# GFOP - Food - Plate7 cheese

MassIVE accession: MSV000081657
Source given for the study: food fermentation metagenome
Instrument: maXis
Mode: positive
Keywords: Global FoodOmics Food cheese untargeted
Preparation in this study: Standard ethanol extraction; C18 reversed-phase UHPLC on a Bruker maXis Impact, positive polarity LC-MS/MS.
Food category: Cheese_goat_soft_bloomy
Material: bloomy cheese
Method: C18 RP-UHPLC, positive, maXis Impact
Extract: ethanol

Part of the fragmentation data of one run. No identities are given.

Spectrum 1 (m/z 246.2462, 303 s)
'88.0763' '9'
'106.0889' '17'
'228.2359' '21'
'229.2369' '6'
'246.2458' '100'

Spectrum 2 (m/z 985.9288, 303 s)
'200.1438' '88'
'228.1384' '100'
'244.1332' '20'
'296.2022' '18'
'341.2246' '60'
'342.1888' '18'
'471.3367' '29'
'541.3088' '26'
'549.3337' '22'
'583.3333' '31'
'840.4950' '59'
'840.9936' '48'
'841.4968' '29'
'985.9229' '25'

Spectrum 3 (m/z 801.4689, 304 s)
'169.1366' '92'
'183.1513' '45'
'197.1310' '29'
'211.1469' '36'
'338.1405' '81'
'339.1410' '17'
'342.2448' '63'
'343.2463' '19'
'409.2148' '63'
'410.2201' '21'
'437.2109' '100'
'438.2138' '29'
'550.2934' '24'
'607.3210' '17'

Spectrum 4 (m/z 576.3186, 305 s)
'120.0825' '100'
'166.0871' '48'
'199.1094' '25'
'217.1364' '31'
'219.1525' '68'
'220.1556' '17'
'227.1049' '67'
'245.1323' '37'
'247.1478' '51'
'316.1705' '14'
'326.1751' '29'
'346.2178' '30'
'417.2575' '23'
'471.2301' '20'

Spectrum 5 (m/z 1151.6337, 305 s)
'204.0897' '20'
'227.1073' '18'
'247.1481' '15'
'326.1752' '30'
'346.2193' '16'
'417.2554' '21'
'491.2584' '89'
'492.2598' '23'
'570.2964' '19'
'661.3823' '31'
'735.3838' '100'
'736.3860' '38'
'806.4211' '21'
'1151.6342' '75'

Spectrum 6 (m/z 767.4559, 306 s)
'70.0675' '14'
'166.0876' '13'
'199.1104' '38'
'227.1064' '100'
'245.1306' '16'
'265.1567' '31'
'298.1793' '13'
'326.1760' '46'
'448.7961' '23'
'491.2572' '55'
'492.2613' '16'
'635.3810' '15'
'635.8831' '14'
'728.4934' '23'

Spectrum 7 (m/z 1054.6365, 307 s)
'136.0770' '27'
'199.1825' '24'
'211.1472' '22'
'227.1800' '41'
'244.1319' '45'
'292.1332' '50'
'341.1885' '36'
'390.2425' '21'
'421.1810' '44'
'441.3134' '39'
'518.3075' '30'
'647.3501' '68'
'648.3524' '24'
'1054.6346' '100'

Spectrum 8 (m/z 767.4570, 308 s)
'199.1106' '30'
'227.1067' '100'
'228.1098' '14'
'244.1321' '14'
'245.1300' '15'
'265.1606' '19'
'298.1820' '18'
'326.1758' '51'
'448.7931' '25'
'471.2321' '15'
'473.2802' '40'
'474.2953' '18'
'491.2592' '50'
'728.4930' '19'

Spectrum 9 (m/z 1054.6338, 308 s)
'183.1528' '15'
'244.1320' '100'
'245.1272' '23'
'280.1691' '19'
'292.1356' '20'
'298.1816' '23'
'323.1770' '15'
'341.1870' '42'
'342.1881' '15'
'441.3188' '16'
'473.2835' '32'
'527.2880' '18'
'647.3570' '30'
'1054.6407' '35'

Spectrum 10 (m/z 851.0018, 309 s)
'169.1368' '46'
'183.1523' '28'
'211.1482' '23'
'231.1739' '55'
'324.2331' '20'
'338.1401' '48'
'409.2158' '51'
'437.2109' '100'
'438.2144' '24'
'441.3137' '42'
'442.3177' '13'
'550.2961' '36'
'607.3170' '14'
'679.3777' '12'

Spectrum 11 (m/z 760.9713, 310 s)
'120.0814' '9'
'211.1468' '8'
'245.1297' '7'
'279.1784' '11'
'342.1884' '7'
'376.2276' '20'
'377.2325' '8'
'473.2819' '100'
'474.2851' '30'
'475.2883' '9'
'523.2971' '7'
'541.3124' '7'
'553.3543' '8'
'654.3906' '14'

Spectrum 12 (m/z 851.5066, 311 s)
'86.0982' '13'
'169.1364' '65'
'183.1523' '29'
'197.1313' '16'
'211.1473' '22'
'231.1734' '53'
'324.2326' '17'
'338.1401' '55'
'409.2143' '58'
'437.2103' '100'
'438.2133' '18'
'441.3133' '44'
'550.2957' '34'
'607.3193' '15'

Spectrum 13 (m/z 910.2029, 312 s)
'200.1424' '37'
'228.1358' '47'
'244.1695' '46'
'245.1733' '14'
'341.2230' '29'
'455.2708' '12'
'541.3081' '23'
'583.3384' '24'
'726.9115' '100'
'727.4138' '89'
'727.9116' '39'
'728.4110' '11'
'836.5057' '12'
'870.4895' '13'

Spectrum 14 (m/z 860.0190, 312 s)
'169.1365' '50'
'183.1533' '42'
'197.1340' '40'
'198.1308' '19'
'211.1475' '30'
'226.1590' '19'
'231.1750' '42'
'324.2290' '24'
'338.1392' '53'
'409.2167' '54'
'410.2133' '19'
'437.2094' '100'
'441.3187' '48'
'550.2978' '45'

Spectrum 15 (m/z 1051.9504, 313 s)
'169.1350' '17'
'197.1308' '19'
'244.1697' '29'
'296.2000' '20'
'453.2556' '16'
'541.3057' '18'
'566.3372' '28'
'653.3702' '24'
'726.9106' '100'
'727.4109' '96'
'727.9113' '38'
'728.4115' '16'
'766.4583' '24'
'935.5751' '15'

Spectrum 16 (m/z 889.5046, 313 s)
'199.1112' '27'
'217.1352' '13'
'227.1058' '90'
'245.1326' '15'
'265.1588' '20'
'298.1787' '18'
'326.1757' '58'
'327.1802' '14'
'471.2303' '22'
'491.2575' '100'
'492.2607' '29'
'735.3803' '27'
'736.3870' '12'
'806.4260' '20'

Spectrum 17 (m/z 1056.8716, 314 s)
'86.0979' '59'
'136.0779' '100'
'169.1369' '93'
'185.1677' '55'
'197.1309' '95'
'213.1634' '54'
'231.1748' '87'
'292.1351' '51'
'310.2181' '89'
'441.3142' '82'
'726.9133' '60'
'727.4122' '65'
'730.9663' '95'
'731.4659' '80'

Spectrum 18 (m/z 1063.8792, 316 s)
'86.0985' '45'
'136.0777' '78'
'169.1355' '97'
'197.1314' '90'
'211.1469' '52'
'213.1629' '53'
'231.1746' '75'
'258.1131' '52'
'292.1346' '69'
'310.2177' '86'
'421.1786' '46'
'441.3153' '100'
'730.9667' '86'
'731.4671' '79'

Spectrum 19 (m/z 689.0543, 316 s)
'127.0881' '9'
'136.0769' '26'
'187.1101' '100'
'188.1147' '12'
'288.2057' '10'
'401.2988' '14'
'469.7500' '9'
'470.2429' '10'
'514.3759' '15'
'617.3552' '15'
'617.6918' '23'
'618.0187' '19'
'642.4387' '27'
'643.4452' '9'

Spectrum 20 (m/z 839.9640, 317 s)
'86.0977' '24'
'169.1354' '27'
'227.1059' '36'
'310.1426' '32'
'381.2196' '48'
'409.2157' '96'
'410.2201' '26'
'455.2722' '20'
'480.2861' '19'
'489.2479' '33'
'508.2858' '100'
'509.2900' '35'
'583.3347' '80'
'607.3546' '37'

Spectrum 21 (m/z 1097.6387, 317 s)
'120.0817' '9'
'226.1220' '11'
'229.1576' '100'
'230.1605' '9'
'312.1747' '17'
'340.1663' '40'
'342.2419' '18'
'453.2528' '19'
'566.3355' '20'
'926.5059' '18'
'927.0166' '15'
'927.5270' '11'
'983.0612' '11'
'988.5629' '9'

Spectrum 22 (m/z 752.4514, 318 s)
'70.0668' '15'
'86.0978' '31'
'120.0818' '33'
'136.0776' '21'
'183.1523' '18'
'211.1469' '15'
'231.1742' '71'
'233.1693' '59'
'249.1645' '13'
'261.1645' '100'
'262.1673' '16'
'292.1345' '26'
'374.2500' '46'
'421.1789' '18'

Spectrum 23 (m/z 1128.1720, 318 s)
'233.1690' '17'
'261.1634' '54'
'292.1337' '14'
'374.2501' '44'
'375.2532' '12'
'405.2189' '13'
'421.1778' '16'
'441.3145' '32'
'534.2657' '12'
'537.3154' '15'
'665.3759' '17'
'794.4205' '47'
'795.4249' '22'
'1128.1721' '100'

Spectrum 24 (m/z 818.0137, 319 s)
'120.0806' '7'
'183.1531' '5'
'211.1483' '5'
'217.1384' '7'
'245.1326' '6'
'296.1982' '5'
'342.1886' '9'
'376.2295' '15'
'473.2835' '100'
'474.2878' '28'
'475.2860' '5'
'541.3060' '8'
'737.4337' '6'
'767.4779' '8'

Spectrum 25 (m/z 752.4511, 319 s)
'70.0672' '16'
'86.0985' '34'
'120.0827' '29'
'136.0782' '27'
'169.1369' '17'
'183.1523' '24'
'211.1460' '15'
'231.1745' '56'
'233.1686' '65'
'261.1642' '100'
'262.1664' '18'
'292.1333' '22'
'374.2500' '42'
'421.1788' '19'

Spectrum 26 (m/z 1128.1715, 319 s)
'233.1678' '25'
'261.1645' '70'
'292.1334' '16'
'374.2498' '67'
'375.2520' '15'
'405.2176' '17'
'421.1783' '26'
'441.3145' '37'
'537.3174' '19'
'665.3773' '20'
'794.4211' '54'
'795.4245' '25'
'1094.6925' '15'
'1128.1719' '100'

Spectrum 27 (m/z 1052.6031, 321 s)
'120.0821' '10'
'227.1045' '49'
'298.1823' '10'
'326.1777' '61'
'471.2355' '16'
'491.2602' '100'
'492.2594' '26'
'570.3017' '16'
'641.3407' '13'
'735.3798' '57'
'736.3871' '29'
'806.4214' '39'
'807.4310' '14'
'1052.5940' '11'

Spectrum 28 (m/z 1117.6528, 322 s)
'227.1068' '46'
'263.1463' '18'
'296.2026' '16'
'340.1949' '34'
'440.2588' '18'
'455.2751' '16'
'489.2455' '100'
'490.2488' '23'
'541.3081' '18'
'583.3304' '50'
'584.3362' '16'
'767.4770' '25'
'1071.5674' '47'
'1072.5706' '27'

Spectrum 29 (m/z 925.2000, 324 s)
'227.1048' '66'
'263.1482' '27'
'340.1908' '39'
'453.2512' '35'
'455.2735' '38'
'489.2436' '90'
'566.3409' '43'
'583.3336' '100'
'584.3360' '30'
'653.3726' '26'
'654.3734' '21'
'766.4541' '29'
'809.4306' '23'
'922.0295' '21'

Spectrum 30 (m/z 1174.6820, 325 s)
'120.0831' '26'
'203.1243' '83'
'227.1059' '24'
'231.1202' '100'
'231.1743' '27'
'378.1885' '35'
'441.3104' '40'
'489.2437' '54'
'730.9672' '28'
'731.4680' '38'
'1071.5702' '33'
'1072.5737' '22'
'1094.6876' '26'
'1151.7035' '33'

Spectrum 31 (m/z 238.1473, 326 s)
'109.0673' '6'
'119.0882' '5'
'136.1150' '26'
'148.0784' '19'
'149.0811' '4'
'150.1287' '4'
'178.1254' '100'
'179.1286' '14'
'238.1480' '9'

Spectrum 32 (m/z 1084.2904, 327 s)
'197.1302' '16'
'227.1070' '41'
'296.2030' '16'
'312.1996' '15'
'340.1938' '43'
'489.2441' '100'
'490.2498' '17'
'541.3066' '19'
'583.3311' '49'
'584.3369' '26'
'679.3918' '23'
'893.5122' '20'
'1071.5728' '23'
'1072.5631' '16'

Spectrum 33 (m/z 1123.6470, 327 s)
'227.1053' '39'
'263.1433' '13'
'296.2048' '27'
'340.1887' '27'
'341.2237' '15'
'342.1883' '14'
'455.2692' '17'
'489.2454' '100'
'490.2491' '29'
'583.3333' '70'
'584.3359' '33'
'780.4340' '18'
'944.5349' '14'
'1071.5765' '24'

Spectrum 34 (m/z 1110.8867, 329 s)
'201.1267' '23'
'244.1699' '33'
'296.2004' '27'
'300.1952' '42'
'340.1679' '26'
'453.2496' '20'
'463.2605' '22'
'541.3055' '30'
'566.3369' '21'
'726.9082' '100'
'727.4149' '94'
'727.9130' '40'
'728.4171' '19'
'935.5667' '23'

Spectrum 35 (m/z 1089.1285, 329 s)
'211.1472' '14'
'244.1687' '24'
'296.2006' '17'
'340.1675' '28'
'440.2583' '14'
'453.2521' '16'
'541.3042' '22'
'726.9102' '100'
'727.4156' '81'
'727.9095' '24'
'728.4078' '13'
'836.4865' '16'
'935.5684' '14'
'988.5686' '19'

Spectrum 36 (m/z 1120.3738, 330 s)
'169.1353' '10'
'173.1317' '11'
'197.1302' '12'
'201.1251' '24'
'244.1692' '33'
'296.2013' '15'
'300.1992' '37'
'340.1685' '11'
'463.2628' '14'
'726.9114' '100'
'727.4130' '86'
'727.9149' '43'
'728.3984' '10'
'1009.2269' '12'

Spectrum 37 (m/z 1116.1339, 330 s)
'201.1267' '34'
'244.1686' '43'
'296.2009' '16'
'300.1947' '42'
'340.1635' '19'
'395.2685' '13'
'453.2502' '12'
'463.2623' '13'
'523.2913' '13'
'726.9084' '81'
'727.4118' '100'
'727.9100' '39'
'728.4194' '24'
'935.5568' '11'

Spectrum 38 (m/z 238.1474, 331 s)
'108.0840' '3'
'109.0665' '11'
'119.0865' '4'
'136.1147' '25'
'137.1140' '3'
'148.0785' '15'
'149.0862' '3'
'150.1288' '5'
'178.1252' '100'
'179.1272' '8'
'238.1482' '7'

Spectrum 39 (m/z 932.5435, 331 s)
'136.0781' '78'
'169.1362' '72'
'197.1310' '52'
'231.1748' '100'
'258.1100' '63'
'292.1327' '49'
'441.3133' '52'
'541.2870' '41'
'667.8552' '52'
'668.3599' '36'
'730.9615' '44'
'801.4461' '51'
'914.5320' '87'
'915.5343' '48'

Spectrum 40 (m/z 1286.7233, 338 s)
'227.1067' '45'
'263.1457' '16'
'296.2036' '13'
'340.1904' '29'
'489.2446' '100'
'490.2478' '24'
'541.3052' '24'
'583.3316' '80'
'584.3348' '23'
'682.3926' '13'
'875.4817' '18'
'935.5719' '14'
'1071.5697' '38'
'1072.5712' '24'

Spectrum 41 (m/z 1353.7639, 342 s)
'227.1048' '36'
'263.1452' '12'
'300.1967' '15'
'340.1924' '34'
'342.1889' '13'
'440.2583' '12'
'489.2470' '100'
'490.2514' '21'
'541.3094' '19'
'583.3311' '58'
'584.3387' '20'
'1071.5697' '37'
'1072.5756' '19'
'1075.5955' '13'

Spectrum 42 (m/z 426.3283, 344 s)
'159.1192' '11'
'161.1359' '5'
'199.1523' '6'
'213.1695' '8'
'245.1587' '6'
'247.1734' '6'
'337.2567' '14'
'355.2674' '100'
'356.2741' '26'
'357.2761' '7'
'373.2822' '13'

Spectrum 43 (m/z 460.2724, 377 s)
'107.0880' '15'
'111.0444' '9'
'119.0869' '100'
'120.0893' '8'
'129.0571' '8'
'135.0816' '57'
'136.0848' '8'
'147.0643' '9'
'281.1402' '5'
'415.2164' '10'

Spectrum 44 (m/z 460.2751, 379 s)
'107.0868' '11'
'119.0865' '100'
'120.0903' '8'
'129.0564' '3'
'133.0631' '3'
'135.0823' '59'
'136.0830' '5'
'147.0654' '3'
'281.1427' '6'
'415.2178' '5'

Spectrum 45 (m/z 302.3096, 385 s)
'88.0804' '4'
'106.0873' '9'
'284.2984' '10'
'285.3052' '4'
'302.3099' '100'

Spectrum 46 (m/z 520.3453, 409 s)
'86.0985' '5'
'104.1081' '18'
'125.0025' '4'
'184.0751' '100'
'185.0795' '7'
'258.1128' '4'
'337.2796' '5'
'502.3345' '5'
'520.3438' '22'

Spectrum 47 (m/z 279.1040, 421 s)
'152.0634' '14'
'165.0724' '16'
'166.0773' '10'
'167.0877' '100'
'168.0910' '11'
'177.0721' '30'
'178.0795' '39'
'179.0865' '22'
'194.0760' '6'
'195.0813' '58'
'196.0854' '8'
'205.0753' '20'
'223.0774' '42'
'224.0771' '7'

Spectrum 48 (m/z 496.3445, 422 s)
'86.0965' '4'
'104.1080' '17'
'125.0009' '8'
'184.0753' '100'
'185.0778' '11'
'313.2766' '4'
'478.3372' '6'
'496.3474' '19'

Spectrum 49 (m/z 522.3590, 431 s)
'86.0989' '3'
'104.1085' '21'
'125.0016' '5'
'184.0748' '100'
'185.0806' '7'
'258.1115' '3'
'339.2943' '6'
'504.3466' '5'
'522.3597' '31'

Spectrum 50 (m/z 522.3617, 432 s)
'86.0973' '3'
'104.1081' '20'
'125.0015' '6'
'184.0747' '100'
'185.0764' '4'
'258.1118' '3'
'339.2950' '6'
'504.3461' '6'
'522.3591' '21'

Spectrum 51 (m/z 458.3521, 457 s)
'89.0615' '26'
'121.0664' '100'
'122.0695' '15'
'133.0867' '54'
'147.0821' '38'
'163.1107' '13'
'165.0927' '59'
'209.1197' '31'
'247.2084' '61'
'248.2138' '17'
'291.2336' '48'
'315.1853' '83'
'337.1562' '14'

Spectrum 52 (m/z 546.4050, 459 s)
'89.0607' '34'
'121.0654' '37'
'133.0875' '82'
'147.0792' '14'
'165.0921' '39'
'177.1133' '38'
'209.1185' '19'
'247.2071' '88'
'248.2119' '22'
'291.2338' '100'
'292.2386' '22'
'403.2382' '34'
'404.2428' '10'
'529.3816' '29'

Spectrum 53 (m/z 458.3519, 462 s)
'89.0608' '30'
'121.0657' '100'
'133.0870' '42'
'147.0811' '28'
'165.0920' '61'
'177.1138' '13'
'209.1194' '21'
'247.2075' '77'
'248.2124' '17'
'291.2343' '48'
'292.2359' '12'
'315.1832' '62'
'316.1860' '12'
'337.1647' '14'

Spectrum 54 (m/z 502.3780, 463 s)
'89.0604' '29'
'121.0647' '56'
'133.0876' '70'
'147.0831' '25'
'149.0953' '20'
'165.0930' '46'
'177.1195' '18'
'209.1168' '25'
'247.2077' '89'
'248.2102' '25'
'291.2348' '100'
'359.2090' '51'
'360.2124' '15'
'485.3546' '20'

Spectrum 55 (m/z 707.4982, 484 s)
'247.2038' '3'
'291.2325' '3'
'707.4927' '100'

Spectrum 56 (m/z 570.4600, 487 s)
'89.0609' '48'
'133.0866' '100'
'177.1142' '46'
'327.2085' '7'
'371.2300' '54'
'372.2314' '8'

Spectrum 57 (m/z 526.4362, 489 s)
'89.0612' '34'
'133.0865' '100'
'177.1129' '40'
'327.2024' '76'
'328.2191' '8'

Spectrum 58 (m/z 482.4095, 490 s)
'89.0607' '50'
'133.0839' '100'
'177.1121' '35'
'283.1751' '50'
'284.1846' '13'

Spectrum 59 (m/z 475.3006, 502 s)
'147.1191' '5'
'175.0132' '3'
'251.0477' '85'
'252.0489' '10'
'269.0638' '3'
'307.1106' '100'
'308.1144' '26'
'363.1750' '93'
'364.1772' '20'
'365.1768' '4'
'381.1874' '4'
'419.2357' '6'
'420.2431' '4'

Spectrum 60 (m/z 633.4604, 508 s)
'633.4572' '100'
